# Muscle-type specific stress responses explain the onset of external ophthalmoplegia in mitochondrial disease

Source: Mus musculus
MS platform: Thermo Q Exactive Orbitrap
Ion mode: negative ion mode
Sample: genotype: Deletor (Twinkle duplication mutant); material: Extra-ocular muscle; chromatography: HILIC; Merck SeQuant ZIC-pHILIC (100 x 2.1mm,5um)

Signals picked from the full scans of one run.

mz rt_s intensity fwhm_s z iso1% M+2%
79.957 641 3.9e6 10 - - -
83.495 641 3.7e6 14 - - -
318.096 641 3.2e6 13 - - -
381.110 641 3.0e6 12 1 12 -
125.963 641 2.3e6 15 - - -
171.006 641 1.8e6 12 - - -
683.667 641 4.1e5 17 - - -
197.022 641 3.7e5 8 - - -
749.085 642 2.6e6 15 1 33 -
668.057 642 2.6e6 14 1 17 25
125.004 642 2.3e6 19 - - -
93.973 642 1.4e6 16 - - -
506.125 642 1.2e6 12 - - -
793.075 642 1.1e6 14 - - -
169.993 642 7.4e5 14 - - -
55.452 642 6.1e5 6 - - -
124.012 643 4.1e6 16 1 17 94
250.020 643 1.0e6 15 - - -
249.035 643 7.6e5 12 - - -
81.953 643 4.8e5 8 - - -
124.045 644 2.9e6 16 - - -
293.012 644 1.6e6 15 - - -
300.040 644 1.5e6 13 - - -
124.015 644 7.3e5 14 - - -
545.037 644 7.0e5 14 - - -
123.997 644 5.3e5 20 - - -
249.127 644 3.9e5 10 - - -
787.119 644 3.2e5 9 - - -
91.648 644 2.6e5 41 - - -
130.062 645 5.4e6 5 - - -
175.025 645 5.4e6 15 1 9 -
662.103 645 8.7e5 10 - - -
376.033 645 5.3e5 16 - - -
124.018 645 3.7e5 9 - - -
174.017 646 1.1e6 16 - - -
755.140 646 9.5e5 8 - - -
87.009 646 7.1e5 43 - - -
269.248 646 3.0e5 9 - - -
505.106 647 4.5e6 7 1 15 12
630.123 647 2.5e6 6 1 22 -
60.998 647 2.0e6 7 - - -
556.107 649 6.1e5 5 - - -
61.044 649 5.8e5 53 - - -
687.178 649 3.3e5 5 - - -
431.091 650 5.9e6 9 1 15 -
304.071 650 2.1e6 16 - - -
636.178 650 2.1e6 6 - - -
380.092 650 1.3e6 8 - - -
761.194 650 5.4e5 5 - - -
171.066 650 3.4e5 8 - - -
511.161 651 4.5e6 8 - - -
152.535 651 2.1e6 13 - - -
263.009 651 1.6e6 9 - - -
179.056 651 9.5e5 23 - - -
693.233 651 5.9e5 7 - - -
85.030 651 4.6e5 73 - - -
767.249 651 4.2e5 5 - - -
131.001 652 2.3e6 10 - - -
642.232 652 7.2e5 7 - - -
773.304 652 5.9e5 6 - - -
387.165 652 2.8e5 13 - - -
255.077 653 3.7e6 13 - - -
145.051 653 1.8e6 9 - - -
517.216 653 1.6e6 10 - - -
195.051 653 1.4e6 14 - - -
188.057 653 1.1e6 9 - - -
130.057 653 8.0e5 6 - - -
115.077 653 4.0e5 71 - - -
272.089 653 3.9e5 9 - - -
161.046 654 3.9e6 9 - - -
310.126 654 3.9e6 15 - - -
648.287 654 1.3e6 9 1 23 -
131.059 654 1.1e6 14 - - -
568.216 654 7.3e5 9 - - -
71.014 654 7.1e5 21 - - -
119.035 654 5.2e5 25 - - -
153.036 654 2.3e5 9 - - -
523.271 656 2.1e6 7 1 22 -
654.342 656 1.6e6 8 1 27 -
127.051 656 1.2e6 5 - - -
779.358 656 9.6e5 9 - - -
173.009 656 3.8e5 20 - - -
121.041 657 8.4e5 36 - - -
80.965 657 6.3e5 94 - - -
785.413 657 3.8e5 6 - - -
407.201 658 3.0e6 8 1 13 -
669.342 658 1.0e6 7 - - -
145.058 658 9.1e5 10 - - -
538.270 658 8.9e5 8 - - -
175.061 658 5.2e5 26 - - -
276.131 659 2.9e6 9 1 11 -
325.125 659 1.3e6 8 - - -
270.076 659 8.3e5 13 - - -
132.066 659 6.5e5 10 - - -
228.081 659 4.0e5 14 - - -
88.063 659 3.8e5 6 - - -
60.980 660 3.6e6 7 - - -
324.094 660 1.0e6 13 - - -
127.051 661 2.1e6 7 - - -
408.185 661 8.0e5 10 - - -
108.013 661 5.2e5 12 - - -
113.025 661 4.4e5 25 - - -
242.055 661 3.1e5 7 - - -
131.046 663 2.9e6 12 - - -
146.059 663 7.2e5 12 - - -
145.055 663 5.6e5 10 - - -
192.023 663 2.0e5 8 - - -
277.115 664 5.8e5 7 - - -
236.000 664 2.9e5 8 - - -
78.959 665 1.1e6 10 - - -
271.060 665 7.3e5 7 - - -
257.054 665 4.0e5 8 - - -
285.271 665 2.8e5 17 - - -
147.043 665 2.5e5 8 - - -
110.986 666 4.2e6 10 - - -
113.036 666 2.0e5 12 - - -
128.035 667 3.6e6 12 1 6 -
112.052 667 1.5e6 201 - - -
102.056 667 8.0e5 14 - - -
129.019 668 8.9e5 28 - - -
299.056 668 3.3e5 10 - - -
58.029 670 3.7e5 9 - - -
174.103 670 3.7e5 6 - - -
60.988 672 2.0e6 8 - - -
182.059 672 4.7e5 13 - - -
175.038 672 4.1e5 14 - - -
156.013 672 3.1e5 16 - - -
118.051 672 2.3e5 8 - - -
130.051 673 2.0e6 13 - - -
244.059 673 1.7e6 10 - - -
156.030 673 4.1e5 12 - - -
114.020 673 3.4e5 17 - - -
115.004 673 2.5e5 12 - - -
160.061 674 7.6e5 5 - - -
269.248 674 3.8e5 54 - - -
313.128 674 3.7e5 12 - - -
174.101 675 3.9e5 13 - - -
349.089 675 2.7e5 6 - - -
166.054 676 5.5e5 20 - - -
131.035 679 4.3e6 10 1 6 -
60.997 679 1.5e6 10 - - -
300.049 679 4.0e5 8 - - -
98.967 679 2.7e5 19 - - -
191.020 681 3.2e6 48 1 10 -
161.046 681 1.6e6 15 - - -
162.957 682 3.8e6 3 - - -
296.031 682 3.6e5 9 - - -
209.030 683 1.4e6 33 - - -
278.529 683 1.1e6 9 - - -
214.012 683 4.0e5 10 - - -
363.034 683 3.8e5 8 - - -
136.932 683 3.0e5 6 - - -
304.044 685 9.5e5 7 - - -
80.994 685 3.8e5 9 - - -
60.010 685 2.4e5 6 - - -
78.959 686 2.4e6 8 - - -
273.038 686 7.5e5 13 - - -
291.012 686 4.8e5 20 - - -
158.952 686 4.6e5 14 - - -
61.006 687 5.6e6 6 - - -
343.020 687 2.1e6 10 - - -
244.939 687 1.6e6 10 - - -
334.971 687 7.5e5 9 - - -
82.979 687 3.9e5 12 - - -
115.004 687 2.3e5 6 - - -
104.036 688 1.9e6 12 - - -
274.104 688 3.1e5 10 - - -
285.271 688 2.8e5 17 - - -
487.100 689 9.1e5 13 - - -
310.994 689 8.3e5 7 - - -
222.924 689 6.9e5 13 - - -
401.026 689 5.2e5 8 - - -
72.009 689 2.7e5 12 - - -
61.012 690 5.4e5 14 - - -
300.049 690 4.8e5 7 - - -
323.029 692 3.6e6 12 1 12 -
606.075 692 2.2e6 12 1 27 -
302.534 692 7.8e5 11 - - -
90.028 692 7.8e5 112 - - -
211.001 692 3.7e5 9 - - -
192.023 692 2.1e5 6 - - -
61.006 693 3.6e6 7 - - -
74.025 693 3.3e6 12 - - -
405.011 693 8.4e5 8 - - -
273.002 693 5.2e5 17 - - -
210.029 694 2.4e6 9 - - -
423.091 694 5.0e5 15 - - -
128.932 694 3.7e5 8 - - -
250.973 695 2.4e6 11 - - -
341.005 695 9.5e5 12 - - -
332.955 695 3.2e5 8 - - -
313.044 695 2.6e5 6 - - -
129.019 696 1.6e6 19 - - -
156.013 696 2.7e5 20 - - -
174.088 697 2.6e6 11 1 13 -
161.046 697 1.3e6 22 - - -
73.030 699 2.7e6 11 - - -
361.018 699 7.7e5 15 - - -
317.028 699 6.9e5 11 - - -
258.038 699 6.1e5 11 - - -
